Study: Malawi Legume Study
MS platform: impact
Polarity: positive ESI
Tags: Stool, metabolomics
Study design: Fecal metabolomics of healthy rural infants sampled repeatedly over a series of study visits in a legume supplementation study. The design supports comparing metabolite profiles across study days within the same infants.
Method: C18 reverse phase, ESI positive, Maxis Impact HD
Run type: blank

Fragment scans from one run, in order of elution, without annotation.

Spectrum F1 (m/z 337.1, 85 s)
167.1:5 172.0:8 189.9:6 195.8:6 211.0:6 252.1:10 278.9:5 291.1:5 337.1:6 337.1:100

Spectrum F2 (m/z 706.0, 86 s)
227.0:3 389.5:3 553.5:3 602.0:17 622.0:3 643.9:3 644.0:100 645.0:17 704.0:4 706.0:30

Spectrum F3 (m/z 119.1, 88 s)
79.0:15 105.1:29 116.1:24 119.1:21 119.1:100

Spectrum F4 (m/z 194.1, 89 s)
99.1:10 120.1:7 151.9:6 170.0:5 171.0:8 181.0:6 194.0:7 194.1:100

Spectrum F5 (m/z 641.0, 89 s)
244.9:7 269.9:7 352.0:8 540.0:11 562.0:13 580.0:9 597.9:7 602.0:64 603.0:11 641.0:100

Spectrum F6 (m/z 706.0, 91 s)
179.8:6 295.9:6 330.0:9 532.0:6 602.0:21 603.0:6 622.0:16 644.0:100 678.0:6 706.0:60

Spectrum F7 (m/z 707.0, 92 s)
488.4:10 518.0:9 582.0:10 602.0:20 604.0:7 622.0:23 644.0:100 645.0:23 686.0:11 707.0:12

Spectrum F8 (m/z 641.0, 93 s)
374.0:14 415.0:11 477.0:11 500.0:14 518.0:22 562.0:12 582.0:18 602.0:91 622.0:12 641.0:100

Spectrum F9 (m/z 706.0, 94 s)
280.3:6 475.1:7 582.0:8 582.2:7 602.0:16 622.0:9 644.0:100 645.0:9 686.0:10 706.0:36

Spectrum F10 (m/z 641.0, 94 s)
190.0:13 339.0:9 418.0:10 468.6:8 520.0:10 538.0:9 582.0:13 602.0:67 603.0:18 641.0:100

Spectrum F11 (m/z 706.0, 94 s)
260.1:3 394.0:4 602.0:15 622.0:3 624.0:4 643.8:5 644.0:100 645.0:10 646.0:4 706.0:43

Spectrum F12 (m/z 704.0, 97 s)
83.0:9 207.0:7 310.0:8 404.0:7 562.0:8 602.0:26 641.0:10 641.5:8 644.0:100 645.0:10

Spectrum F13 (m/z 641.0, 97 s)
307.0:8 309.0:11 370.2:8 376.0:9 394.0:8 540.0:11 582.0:14 602.0:59 641.0:100 641.2:8

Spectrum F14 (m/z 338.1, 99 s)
151.1:28 167.1:26 186.0:33 277.0:36 313.2:67 321.0:29 327.0:38 336.2:32 338.1:100 338.4:39

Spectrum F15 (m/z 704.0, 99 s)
289.1:7 407.0:7 602.0:11 622.0:16 641.0:6 644.0:100 645.0:15 646.0:7 650.0:6 686.0:11

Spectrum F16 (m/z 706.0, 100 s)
466.7:7 538.0:8 602.0:23 622.0:15 644.0:9 644.0:100 645.0:10 686.0:10 705.9:8 706.0:60

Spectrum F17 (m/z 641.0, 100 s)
248.9:14 352.0:10 518.0:13 536.6:11 562.0:15 582.0:20 602.0:60 639.0:10 640.9:14 641.0:100

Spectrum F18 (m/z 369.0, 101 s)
279.4:15 307.5:22 308.5:15 318.5:12 328.5:22 338.5:36 347.5:31 348.5:100 357.5:87 367.5:12

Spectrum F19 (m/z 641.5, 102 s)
246.9:10 254.9:10 374.0:9 582.0:18 601.9:10 602.0:100 603.0:14 620.0:9 638.0:10 641.5:37

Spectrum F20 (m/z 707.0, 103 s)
126.6:10 286.9:9 347.8:9 518.0:14 582.0:12 602.0:31 622.0:12 644.0:100 645.0:25 707.0:9

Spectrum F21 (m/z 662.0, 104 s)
247.9:8 354.0:10 476.0:10 526.9:9 540.0:17 622.0:100 622.3:11 641.0:13 641.0:10 660.0:53

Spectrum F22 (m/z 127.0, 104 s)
85.0:100 103.0:12 103.0:6 121.0:6 127.0:5 127.0:35 127.1:5

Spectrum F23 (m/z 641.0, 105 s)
352.9:8 416.0:7 456.0:9 522.0:7 562.0:9 582.0:16 602.0:37 632.5:6 638.0:8 641.0:100

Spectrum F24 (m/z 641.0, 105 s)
126.0:5 296.5:5 458.0:5 518.0:7 540.0:6 542.0:8 562.0:6 602.0:59 603.0:9 641.0:100

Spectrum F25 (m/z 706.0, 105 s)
422.8:8 465.1:7 582.0:10 602.0:13 622.0:12 644.0:15 644.0:100 645.0:10 686.0:19 706.0:53

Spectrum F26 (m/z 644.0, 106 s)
327.5:3 416.0:2 582.0:3 602.0:11 622.0:3 641.0:22 641.5:9 642.0:5 643.9:3 644.0:100

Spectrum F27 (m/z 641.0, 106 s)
327.5:8 518.0:10 581.0:9 582.0:21 583.0:9 602.0:96 603.0:20 641.0:100 641.2:10 641.3:9

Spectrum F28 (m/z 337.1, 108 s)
220.1:4 233.0:5 245.0:5 246.9:7 275.9:5 303.2:5 309.2:7 331.2:15 337.1:100 337.2:6

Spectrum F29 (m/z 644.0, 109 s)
205.0:3 456.0:3 478.0:2 582.0:6 602.0:11 603.0:5 640.9:3 641.0:24 641.5:8 644.0:100

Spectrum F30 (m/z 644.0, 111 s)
540.0:3 562.0:3 582.0:2 602.0:12 603.0:2 620.0:2 641.0:23 641.5:6 642.0:2 644.0:100

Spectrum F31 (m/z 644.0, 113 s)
440.0:3 456.0:3 542.0:3 602.0:3 602.0:10 603.0:6 638.0:5 641.0:25 641.5:11 644.0:100

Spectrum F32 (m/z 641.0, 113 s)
248.9:9 308.0:14 328.0:9 330.9:9 456.0:11 540.0:11 562.0:8 602.0:12 602.0:52 641.0:100

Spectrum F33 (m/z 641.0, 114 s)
244.9:5 316.9:7 498.0:7 518.0:9 522.0:9 540.0:7 582.0:8 602.0:46 603.0:8 641.0:100

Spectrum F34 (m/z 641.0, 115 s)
288.9:6 290.3:8 518.0:10 562.0:7 582.0:13 602.0:65 603.0:11 640.9:10 641.0:100 641.2:8

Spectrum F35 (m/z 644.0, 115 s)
456.0:4 518.0:6 562.0:4 582.0:5 602.0:21 603.0:5 618.0:2 641.0:22 641.5:5 644.0:100

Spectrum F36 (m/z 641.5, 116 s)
82.2:10 247.9:11 309.9:9 333.9:9 522.0:15 538.0:11 602.0:100 603.0:12 639.4:12 641.5:54

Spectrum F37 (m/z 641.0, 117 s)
312.0:8 374.0:7 456.0:7 518.0:7 542.0:7 562.0:7 602.0:61 638.0:8 641.0:100 641.2:11

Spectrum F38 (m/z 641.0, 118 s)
269.9:4 310.0:5 392.0:4 421.1:5 462.0:4 542.0:6 582.0:8 601.9:4 602.0:31 641.0:100

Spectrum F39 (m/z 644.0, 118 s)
310.0:2 352.0:2 562.0:2 582.0:3 602.0:15 603.0:2 641.0:40 641.5:14 642.0:3 644.0:100

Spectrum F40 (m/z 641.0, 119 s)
274.9:7 392.0:4 540.0:5 542.0:7 562.0:7 602.0:37 603.0:7 618.0:9 638.0:5 641.0:100

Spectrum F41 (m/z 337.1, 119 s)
137.5:8 225.0:6 248.9:6 253.2:6 256.9:5 324.6:7 331.2:6 337.1:11 337.1:100 337.2:5

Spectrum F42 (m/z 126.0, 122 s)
85.0:100 86.0:7 103.0:16 108.0:7 114.0:8 118.0:5 126.0:8

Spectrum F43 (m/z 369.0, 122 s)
329.0:15 337.5:17 338.5:42 339.0:15 339.5:18 347.5:35 348.5:100 357.5:18 357.5:40 360.0:24

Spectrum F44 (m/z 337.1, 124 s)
221.4:4 234.0:4 237.0:4 237.0:4 292.9:5 294.9:4 314.2:4 323.4:5 337.0:7 337.1:100

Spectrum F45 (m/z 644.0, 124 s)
456.0:2 582.0:2 602.0:13 603.0:3 638.0:3 641.0:30 641.5:8 642.0:6 643.9:7 644.0:100

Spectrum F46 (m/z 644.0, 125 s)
317.5:2 518.0:3 602.0:19 603.0:4 640.9:3 640.9:3 641.0:34 641.5:15 642.0:4 644.0:100

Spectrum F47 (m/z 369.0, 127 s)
297.5:14 308.5:13 317.5:23 328.5:21 337.5:15 338.5:47 347.5:46 348.5:100 357.5:29 360.0:13

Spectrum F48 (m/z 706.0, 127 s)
204.9:8 533.0:8 538.0:13 553.0:7 602.0:15 603.0:11 622.0:20 644.0:100 645.0:15 706.0:71

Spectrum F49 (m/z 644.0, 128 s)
126.0:3 267.9:3 372.0:3 518.0:5 582.0:3 602.0:17 641.0:29 641.5:17 642.0:3 644.0:100

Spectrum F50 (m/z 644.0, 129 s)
254.9:3 307.5:3 394.0:3 562.0:3 602.0:22 603.0:3 641.0:35 641.5:7 642.0:3 644.0:100

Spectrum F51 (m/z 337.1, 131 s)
158.1:6 217.1:5 250.9:7 311.2:5 315.1:6 315.1:7 324.9:5 337.1:14 337.1:100 337.2:5

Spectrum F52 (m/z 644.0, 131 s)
286.9:3 372.0:4 518.0:3 602.0:17 603.0:5 640.9:4 641.0:21 641.5:10 642.0:4 644.0:100

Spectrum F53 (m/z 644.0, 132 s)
437.0:3 456.0:3 582.0:3 602.0:16 618.0:4 640.9:4 641.0:42 641.5:9 642.0:3 644.0:100

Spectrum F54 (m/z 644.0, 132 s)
230.0:2 247.9:2 327.5:2 334.9:2 562.0:2 602.0:13 641.0:30 641.5:13 642.0:2 644.0:100

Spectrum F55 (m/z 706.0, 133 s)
337.0:7 391.5:6 397.5:8 602.0:10 603.0:7 622.0:12 644.0:100 645.0:14 687.0:8 706.0:29

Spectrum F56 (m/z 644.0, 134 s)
297.5:2 456.0:3 602.0:15 603.0:3 641.0:37 641.5:13 642.0:3 643.8:2 643.9:4 644.0:100

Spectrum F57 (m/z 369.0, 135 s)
317.5:22 327.5:21 328.5:21 337.5:34 338.5:66 339.5:17 347.5:69 348.5:100 357.5:79 358.0:18

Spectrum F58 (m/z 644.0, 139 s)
254.9:2 538.0:2 602.0:16 603.0:4 618.0:2 641.0:43 641.5:9 642.0:4 643.9:4 644.0:100

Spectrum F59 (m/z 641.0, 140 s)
195.0:11 210.9:12 327.5:12 357.5:11 416.0:10 456.0:12 472.8:10 582.0:18 602.0:99 641.0:100

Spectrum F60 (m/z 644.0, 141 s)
269.9:2 274.9:2 338.5:2 582.0:2 602.0:10 640.9:3 641.0:30 641.5:12 642.0:3 644.0:100

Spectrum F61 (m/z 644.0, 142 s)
165.0:2 264.6:2 347.5:2 436.0:2 582.0:3 602.0:17 641.0:31 641.5:15 642.0:4 644.0:100

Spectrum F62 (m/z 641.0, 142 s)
168.2:7 332.0:9 456.1:10 518.0:10 542.0:7 562.0:7 582.0:14 602.0:95 603.0:7 641.0:100

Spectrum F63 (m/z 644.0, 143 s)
518.0:2 540.0:3 582.0:4 602.0:14 603.0:3 641.0:38 641.5:12 642.0:5 643.9:3 644.0:100

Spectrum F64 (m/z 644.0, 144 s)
331.9:4 582.0:8 602.0:18 603.0:6 622.0:3 641.0:34 641.5:9 642.0:4 643.9:4 644.0:100

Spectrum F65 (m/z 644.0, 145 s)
348.5:2 602.0:13 603.0:4 622.0:4 640.9:2 641.0:34 641.2:2 641.5:10 642.0:2 644.0:100

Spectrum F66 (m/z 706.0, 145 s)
289.0:5 337.5:6 602.0:11 602.1:6 622.0:9 643.9:5 644.0:100 645.0:17 646.0:7 706.0:21

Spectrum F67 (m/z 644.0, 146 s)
274.9:2 396.0:2 582.0:3 602.0:3 602.0:21 603.0:2 622.0:3 641.0:33 641.5:13 644.0:100

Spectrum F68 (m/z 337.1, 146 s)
211.0:5 259.0:7 260.1:7 294.9:5 313.2:13 331.2:5 333.2:5 337.0:5 337.1:22 337.1:100

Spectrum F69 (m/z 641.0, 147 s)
205.0:4 352.0:5 394.0:5 478.0:6 518.0:7 540.0:7 582.0:8 602.0:34 620.0:6 641.0:100

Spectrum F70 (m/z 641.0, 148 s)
297.5:9 372.0:22 456.0:9 518.0:14 520.0:9 522.0:10 557.6:9 602.0:56 641.0:100 641.1:9

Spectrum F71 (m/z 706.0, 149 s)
372.0:7 423.0:10 602.0:22 603.0:8 622.0:9 644.0:100 645.0:13 705.9:9 706.0:41 706.3:7

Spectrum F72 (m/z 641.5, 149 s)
310.0:24 489.9:27 518.0:28 522.0:32 542.0:37 582.0:53 602.0:100 603.0:25 622.0:26 641.5:49

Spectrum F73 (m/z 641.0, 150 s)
254.9:5 518.0:6 538.0:5 540.0:6 542.0:5 543.0:5 582.0:7 602.0:38 603.0:5 641.0:100

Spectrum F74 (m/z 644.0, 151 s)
518.0:3 582.0:5 602.0:16 603.0:3 622.0:3 641.0:53 641.5:12 642.0:3 643.9:4 644.0:100

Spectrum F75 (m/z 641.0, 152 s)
318.5:4 348.5:4 518.0:4 538.0:4 540.0:5 583.9:4 602.0:26 603.0:5 638.0:6 641.0:100

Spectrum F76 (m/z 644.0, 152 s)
308.5:4 456.0:4 540.0:6 602.0:23 638.0:4 641.0:42 641.2:5 641.5:14 642.0:7 644.0:100

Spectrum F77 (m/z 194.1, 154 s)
135.0:49 141.0:9 145.0:6 148.0:8 149.0:6 171.0:6 182.0:6 191.1:6 194.0:7 194.1:100

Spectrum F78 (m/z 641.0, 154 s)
310.0:11 518.0:11 522.0:15 554.0:9 562.0:8 582.0:12 602.0:97 603.0:11 638.0:13 641.0:100

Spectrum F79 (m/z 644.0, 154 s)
247.9:3 300.0:2 310.5:3 582.0:7 602.0:19 640.0:3 641.0:50 641.5:8 642.5:3 644.0:100

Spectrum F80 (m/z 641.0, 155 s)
348.5:6 458.0:7 507.0:7 522.0:8 582.0:9 602.0:74 603.0:10 604.0:7 631.0:6 641.0:100

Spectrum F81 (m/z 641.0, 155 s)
245.9:16 248.9:10 297.5:10 518.0:13 538.0:11 562.0:12 602.0:100 603.0:17 638.0:10 641.0:88

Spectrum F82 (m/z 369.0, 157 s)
247.9:12 297.5:17 327.5:10 328.5:21 337.5:23 338.5:28 347.5:31 348.5:100 357.5:35 366.5:15

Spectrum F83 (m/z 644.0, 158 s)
456.0:3 582.0:7 602.0:19 603.0:4 638.0:4 640.0:4 640.9:4 641.0:32 641.5:9 644.0:100

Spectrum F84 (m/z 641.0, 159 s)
456.0:13 540.0:17 562.0:15 582.0:29 602.0:100 603.0:11 604.0:12 622.0:11 638.0:14 641.0:71

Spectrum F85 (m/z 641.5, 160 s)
249.0:14 267.0:12 290.9:12 415.0:12 542.0:12 562.6:12 602.0:100 603.0:13 622.0:12 641.5:41

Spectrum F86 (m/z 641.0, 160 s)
187.0:13 224.9:13 311.9:17 317.5:18 425.0:16 456.0:13 602.0:91 603.0:29 641.0:100 641.2:13

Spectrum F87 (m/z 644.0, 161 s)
540.0:3 582.0:3 602.0:19 603.0:4 622.0:4 640.9:2 641.0:27 641.5:10 642.0:5 644.0:100

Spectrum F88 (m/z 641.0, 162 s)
320.0:12 330.0:9 374.0:9 436.0:8 456.0:10 480.0:10 518.0:10 602.0:91 603.0:12 641.0:100

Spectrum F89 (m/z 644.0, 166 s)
310.0:4 582.0:4 602.0:16 603.0:5 638.0:4 639.0:4 641.0:33 641.5:11 643.9:5 644.0:100

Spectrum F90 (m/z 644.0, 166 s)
331.9:3 518.0:2 582.0:2 602.0:12 603.0:4 638.0:2 641.0:32 641.5:16 642.0:4 644.0:100

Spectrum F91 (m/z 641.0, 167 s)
140.0:10 297.5:9 374.0:9 518.0:14 522.0:10 528.6:9 562.0:10 582.0:16 602.0:76 641.0:100

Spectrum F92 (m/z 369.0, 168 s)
229.9:16 247.9:19 297.5:15 307.5:16 328.5:18 337.5:27 338.5:71 347.5:81 348.5:100 357.5:90

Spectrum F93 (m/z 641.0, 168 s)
195.0:14 212.9:13 436.0:15 478.0:15 522.0:16 562.0:19 582.0:29 602.0:62 603.0:13 641.0:100

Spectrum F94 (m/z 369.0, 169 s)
297.5:22 298.5:13 327.5:12 328.5:22 337.5:42 338.5:62 339.5:20 347.5:37 348.5:100 357.5:53

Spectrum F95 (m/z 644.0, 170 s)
254.9:2 318.5:2 352.0:2 371.0:2 602.0:14 603.0:2 641.0:31 641.5:10 642.0:3 644.0:100

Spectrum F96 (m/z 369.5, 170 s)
229.9:22 245.9:18 297.5:21 307.5:25 317.5:28 337.5:19 338.5:19 347.5:53 348.5:100 357.5:28

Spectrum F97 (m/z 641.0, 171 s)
244.9:12 300.0:9 303.1:9 308.5:11 351.9:10 562.0:10 582.0:11 602.0:70 618.0:12 641.0:100

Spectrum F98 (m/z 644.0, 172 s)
288.5:2 316.5:2 582.0:6 602.0:22 622.0:3 641.0:29 641.5:7 642.0:2 642.5:2 644.0:100

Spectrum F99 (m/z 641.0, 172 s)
273.9:7 307.0:7 317.5:12 372.0:10 456.0:7 540.0:7 542.0:10 602.0:56 603.0:11 641.0:100

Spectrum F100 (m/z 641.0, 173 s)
436.0:4 456.0:4 518.0:9 540.0:6 562.0:5 582.0:4 602.0:40 603.0:5 641.0:100 641.3:5

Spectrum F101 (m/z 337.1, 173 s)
114.1:6 190.9:7 207.1:7 227.0:6 308.5:7 326.4:7 337.0:7 337.1:14 337.1:100 337.2:9

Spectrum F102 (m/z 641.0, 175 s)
185.0:11 276.5:10 318.0:13 458.0:10 518.0:13 577.5:10 582.0:15 602.0:80 603.0:14 641.0:100

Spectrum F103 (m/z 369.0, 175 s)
247.9:11 307.5:13 328.5:12 337.5:12 338.5:43 347.5:25 348.5:100 349.0:12 357.5:47 360.0:10

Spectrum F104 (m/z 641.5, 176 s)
247.9:14 335.0:11 421.8:11 456.0:17 518.0:21 527.8:12 540.0:12 551.0:11 602.0:100 641.5:43

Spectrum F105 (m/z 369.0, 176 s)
269.9:10 297.5:11 298.5:10 328.5:17 338.5:44 339.5:9 347.5:55 348.5:100 349.0:19 357.5:48

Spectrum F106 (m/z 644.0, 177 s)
456.0:3 573.9:2 582.0:3 602.0:12 603.0:3 618.0:3 641.0:38 641.5:16 642.0:6 644.0:100

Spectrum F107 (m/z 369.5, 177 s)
276.5:16 297.5:28 307.5:16 327.5:19 328.5:22 337.5:22 338.5:70 347.5:25 348.5:100 357.5:46

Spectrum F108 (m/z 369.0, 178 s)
297.5:22 318.5:10 328.5:18 337.5:11 338.5:27 339.5:10 347.5:31 348.5:100 357.5:70 360.0:12

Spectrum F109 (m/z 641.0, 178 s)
374.0:8 518.0:15 540.0:13 562.0:13 582.0:11 601.9:12 602.0:44 603.0:13 641.0:12 641.0:100

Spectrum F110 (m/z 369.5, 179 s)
288.5:18 297.5:22 307.5:29 328.5:17 338.5:33 339.0:16 347.5:52 348.5:100 357.5:45 360.0:22

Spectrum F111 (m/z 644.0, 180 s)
283.4:2 307.5:2 357.5:2 582.0:3 602.0:12 603.0:3 620.0:3 641.0:39 641.5:12 644.0:100

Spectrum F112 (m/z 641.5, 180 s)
246.9:18 274.9:21 307.5:21 357.0:16 372.0:16 518.0:19 582.0:48 602.0:100 603.0:48 641.5:53

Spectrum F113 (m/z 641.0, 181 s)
318.5:8 354.0:7 518.0:6 562.0:8 582.0:9 602.0:54 603.0:6 622.0:6 641.0:100 641.1:6

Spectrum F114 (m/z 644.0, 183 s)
337.5:4 540.0:4 602.0:19 638.0:3 641.0:37 641.2:5 641.5:7 643.9:5 643.9:4 644.0:100

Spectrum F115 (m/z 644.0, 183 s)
327.5:3 337.5:3 394.0:2 520.0:3 582.0:3 602.0:18 641.0:27 641.5:8 642.0:4 644.0:100

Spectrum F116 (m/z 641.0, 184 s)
295.0:9 317.5:11 387.8:10 394.0:11 518.0:11 542.0:10 562.0:10 602.0:47 638.0:9 641.0:100

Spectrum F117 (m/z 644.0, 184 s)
332.0:3 518.0:3 540.0:3 562.0:3 602.0:30 622.0:3 641.0:34 641.5:9 642.0:4 644.0:100

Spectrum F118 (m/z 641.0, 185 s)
288.0:8 337.1:9 518.0:14 582.0:9 602.0:49 603.0:19 618.0:12 638.0:10 641.0:100 641.2:8
